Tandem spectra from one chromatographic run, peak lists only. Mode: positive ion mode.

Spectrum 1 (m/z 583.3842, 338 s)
> 219.1744=100
> 583.3919=55

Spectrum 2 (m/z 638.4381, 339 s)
> 88.1129=10
> 279.1156=6
> 453.1244=5
> 509.1870=19
> 565.2502=14
> 621.3113=100
> 638.4317=57

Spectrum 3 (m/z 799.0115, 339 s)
> 184.0725=100
> 219.1797=22
> 391.2918=10
> 799.0069=42

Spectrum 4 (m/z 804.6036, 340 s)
> 184.0731=75
> 219.1746=98
> 220.1775=100
> 221.1807=41
> 222.1856=8
> 621.4752=6
> 731.4751=6
> 745.4717=8
> 787.5374=41

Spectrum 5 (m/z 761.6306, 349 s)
> 184.0726=20
> 703.5766=100
> 761.6243=19

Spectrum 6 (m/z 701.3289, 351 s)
> 184.0703=100

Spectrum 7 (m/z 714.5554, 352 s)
> 184.0728=18
> 542.4820=6
> 542.5138=7
> 573.4905=100
> 666.4842=19
> 703.5769=60

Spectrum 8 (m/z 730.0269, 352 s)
> 184.0742=92
> 520.5266=5
> 670.4519=12
> 730.0273=100

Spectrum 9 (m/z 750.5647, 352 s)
> 184.0739=13
> 299.2643=1
> 609.4867=25
> 703.5787=3
> 750.5599=100

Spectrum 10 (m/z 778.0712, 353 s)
> 184.0757=35
> 573.4793=7
> 595.4709=17
> 719.4558=14
> 725.5456=8
> 726.5832=5
> 756.5509=100
> 757.5680=8
> 758.5687=17

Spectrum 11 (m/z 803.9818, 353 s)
> 184.0733=43
> 219.1719=9
> 220.1785=8
> 620.4786=13
> 621.5042=10
> 703.5615=12
> 744.4691=14
> 745.4838=27
> 745.5601=100
> 782.5651=16
> 782.5894=16
> 783.5520=7
> 783.5868=29
> 784.5779=16

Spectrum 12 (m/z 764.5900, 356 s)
> 184.0728=18
> 337.2709=5
> 623.5057=63
> 706.5382=100

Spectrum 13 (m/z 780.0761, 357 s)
> 184.0731=100
> 595.4634=12
> 596.4766=31
> 720.4645=26
> 720.5005=10
> 721.4562=12
> 778.0566=9

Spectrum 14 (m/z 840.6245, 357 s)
> 184.0731=11
> 782.5731=100
> 840.6230=28

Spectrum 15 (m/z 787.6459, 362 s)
> 184.0752=21
> 727.5702=5
> 728.4682=4
> 728.4915=6
> 729.5911=100
> 787.6542=6

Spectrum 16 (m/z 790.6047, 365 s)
> 184.0739=17
> 649.5190=7
> 732.5562=100

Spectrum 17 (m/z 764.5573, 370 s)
> 184.0728=15
> 579.5336=1
> 623.5025=24
> 764.5564=100

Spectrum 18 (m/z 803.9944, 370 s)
> 184.0731=59
> 185.0750=4
> 621.4897=85
> 745.4821=100
> 758.5640=30
> 758.5921=5
> 759.5949=7
> 782.5791=50
> 783.5801=52
> 784.5477=8
> 784.6065=8
> 801.9824=14

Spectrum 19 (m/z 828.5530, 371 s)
> 184.0746=4
> 478.3248=1
> 623.5002=2
> 645.4817=13
> 645.5148=3
> 769.4790=15
> 770.4655=1
> 770.5948=5
> 783.6113=1
> 828.5589=100

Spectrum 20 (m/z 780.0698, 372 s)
> 184.0731=45
> 185.0765=6
> 597.4886=25
> 721.4744=39
> 758.5709=75
> 759.5762=100
> 760.5817=52

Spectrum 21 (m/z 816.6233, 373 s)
> 184.0731=12
> 758.5723=100
> 816.6246=25

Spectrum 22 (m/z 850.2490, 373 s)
> 221.0820=11
> 223.0549=7
> 266.9952=13
> 281.0542=15
> 341.0138=8
> 355.0733=60
> 371.0949=27
> 371.1069=20
> 429.0833=23
> 429.0982=11
> 445.1182=27
> 815.1978=10
> 815.2258=10
> 850.2486=100

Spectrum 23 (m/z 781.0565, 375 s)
> 146.9810=11
> 184.0725=23
> 575.5035=24
> 576.5065=4
> 597.4868=92
> 598.4874=18
> 721.4795=100
> 722.4824=16
> 758.5732=5
> 760.5946=5

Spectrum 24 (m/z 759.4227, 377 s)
> 125.0002=9
> 184.0730=100
> 185.0755=39
> 497.3430=4
> 757.1509=14

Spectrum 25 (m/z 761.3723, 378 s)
> 184.0732=100
> 185.0764=38
> 186.0778=26
> 759.1511=4

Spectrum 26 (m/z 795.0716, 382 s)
> 184.0735=90
> 185.0708=20
> 758.5458=52
> 759.5631=52
> 759.5938=24
> 780.5552=38
> 781.5390=48
> 781.5702=47
> 782.5518=29
> 782.5893=66
> 784.5823=100
> 785.5742=43
> 786.6155=43
> 795.0773=22

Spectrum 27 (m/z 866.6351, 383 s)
> 184.0732=10
> 808.5863=100
> 866.6376=27

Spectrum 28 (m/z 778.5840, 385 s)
> 184.0731=12
> 579.5422=2
> 637.5172=15
> 725.6110=1
> 743.6301=1
> 778.5731=100

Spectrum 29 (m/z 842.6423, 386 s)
> 184.0726=11
> 784.5873=100
> 842.6332=24

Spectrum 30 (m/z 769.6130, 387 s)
> 184.0729=42
> 185.0762=9
> 186.0783=5
> 579.5361=12
> 580.5384=100
> 626.5171=5
> 627.5262=5
> 628.5304=24
> 752.5535=8
> 753.5882=4

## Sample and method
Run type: pooled QC
Title: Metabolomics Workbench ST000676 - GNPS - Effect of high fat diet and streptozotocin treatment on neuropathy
